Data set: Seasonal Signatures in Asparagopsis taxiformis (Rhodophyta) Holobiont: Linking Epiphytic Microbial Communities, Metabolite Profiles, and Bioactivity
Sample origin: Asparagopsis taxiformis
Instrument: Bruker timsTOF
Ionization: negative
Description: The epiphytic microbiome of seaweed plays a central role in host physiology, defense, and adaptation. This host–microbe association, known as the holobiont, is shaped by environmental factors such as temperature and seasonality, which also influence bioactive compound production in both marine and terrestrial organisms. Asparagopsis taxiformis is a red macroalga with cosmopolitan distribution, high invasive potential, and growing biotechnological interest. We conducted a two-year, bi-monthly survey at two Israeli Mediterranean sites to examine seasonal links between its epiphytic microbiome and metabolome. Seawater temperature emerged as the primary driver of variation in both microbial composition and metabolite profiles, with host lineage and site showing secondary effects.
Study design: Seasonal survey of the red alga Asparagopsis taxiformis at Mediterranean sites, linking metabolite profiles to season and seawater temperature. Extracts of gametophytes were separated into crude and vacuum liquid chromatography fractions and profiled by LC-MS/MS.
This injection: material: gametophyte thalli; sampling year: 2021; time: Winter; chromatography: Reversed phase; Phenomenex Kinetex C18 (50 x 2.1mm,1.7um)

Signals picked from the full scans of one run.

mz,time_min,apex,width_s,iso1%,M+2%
306.898,4.27,1.3e3,11,-,-
270.943,4.30,1.4e3,32,-,-
156.943,4.36,1.8e3,78,-,-
376.907,4.37,1.2e3,10,-,-
291.896,4.39,1.5e3,23,-,-
310.935,4.39,1.3e3,10,-,-
437.193,4.48,1.9e3,13,-,-
201.026,4.48,1.3e3,6,-,-
204.971,4.49,1.7e3,55,-,-
352.864,4.51,1.2e3,9,-,-
117.929,4.56,1.6e3,52,-,-
246.930,4.56,1.6e3,18,-,-
451.255,4.58,2.3e3,10,-,-
306.898,4.68,1.1e3,8,-,-
143.108,4.70,2.6e3,11,-,-
370.873,4.72,1.2e3,10,-,-
264.158,4.78,2.5e3,8,-,-
319.094,4.82,1.9e3,9,-,-
291.896,4.86,1.1e3,15,-,-
270.943,4.89,1.3e3,25,-,-
509.296,4.92,2.8e3,6,-,-
671.387,4.92,2.6e3,6,-,-
204.971,4.94,1.3e3,33,-,-
246.942,4.98,1.2e3,13,-,-
553.323,4.99,2.7e3,6,-,-
144.965,5.01,1.7e3,92,-,-
597.349,5.03,2.3e3,7,-,-
166.957,5.03,1.5e3,41,-,-
641.375,5.08,2.2e3,5,-,-
299.045,5.11,2.3e3,29,-,-
351.216,5.20,1.3e3,19,-,-
577.243,5.24,1.3e3,8,-,-
209.085,5.26,2.1e3,10,-,-
301.052,5.31,2.1e3,29,-,-
295.116,5.33,2.2e3,7,-,-
407.017,5.33,1.1e3,10,-,-
371.077,5.35,1.6e3,5,-,-
586.139,5.41,1.8e3,5,-,-
345.146,5.47,1.4e3,6,-,-
351.185,5.49,1.7e3,14,-,-
288.888,5.55,1.7e3,32,-,-
156.943,5.57,1.1e3,8,-,-
376.907,5.62,1.4e3,23,-,-
416.842,5.67,2.2e3,144,-,-
270.943,5.67,1.7e3,83,-,-
246.943,5.69,1.2e3,10,-,-
253.093,5.72,1.6e3,10,-,-
434.846,5.72,1.5e3,29,-,-
456.835,5.72,1.5e3,22,-,-
561.248,5.77,2.7e3,31,-,-
352.864,5.77,1.4e3,18,-,-
310.935,5.77,1.3e3,55,-,-
310.878,5.81,2.6e3,137,-,-
204.971,5.81,1.7e3,36,-,-
253.093,5.90,1.4e3,7,-,-
425.221,5.94,2.3e3,14,-,-
519.150,5.94,2.0e3,10,-,-
442.194,5.96,1.4e3,11,-,-
248.081,5.98,2.8e3,12,-,-
497.168,5.98,2.7e3,11,-,-
246.943,5.98,1.3e3,30,-,-
547.155,6.03,2.9e3,20,-,-
653.120,6.03,1.8e3,14,-,-
613.127,6.05,2.5e3,16,-,-
381.215,6.05,2.1e3,15,-,-
575.263,6.07,2.6e3,28,-,-
333.207,6.09,1.4e3,7,-,-
308.188,6.10,1.2e3,5,-,-
569.264,6.12,2.3e3,6,-,-
253.094,6.12,1.3e3,6,-,-
456.835,6.17,1.5e3,20,-,-
144.965,6.21,1.5e3,7,-,-
288.888,6.22,1.4e3,7,-,-
589.216,6.22,1.4e3,8,-,-
563.120,6.24,2.6e3,4,-,-
166.958,6.24,2.0e3,91,-,-
589.279,6.24,1.8e3,19,-,-
373.202,6.26,2.5e3,5,-,-
207.139,6.28,2.5e3,5,-,-
328.169,6.28,2.5e3,5,-,-
376.907,6.28,1.3e3,24,-,-
506.833,6.30,2.6e3,106,-,-
244.906,6.30,2.4e3,143,-,-
313.182,6.32,2.8e3,6,-,-
311.223,6.32,2.1e3,15,-,-
579.214,6.36,1.6e3,15,-,-
253.094,6.36,1.3e3,11,-,-
259.192,6.38,2.1e3,38,-,-
241.218,6.38,1.8e3,23,-,-
475.235,6.38,1.4e3,8,-,-
184.968,6.38,1.3e3,19,-,-
353.201,6.41,2.9e3,5,-,-
313.239,6.41,1.9e3,11,-,-
612.798,6.41,1.6e3,51,-,-
523.269,6.41,1.6e3,7,-,-
204.971,6.41,1.4e3,12,-,-
473.328,6.43,2.4e3,4,-,-
315.197,6.43,1.7e3,5,-,-
329.234,6.45,2.0e3,4,-,-
327.219,6.49,1.9e3,9,-,-
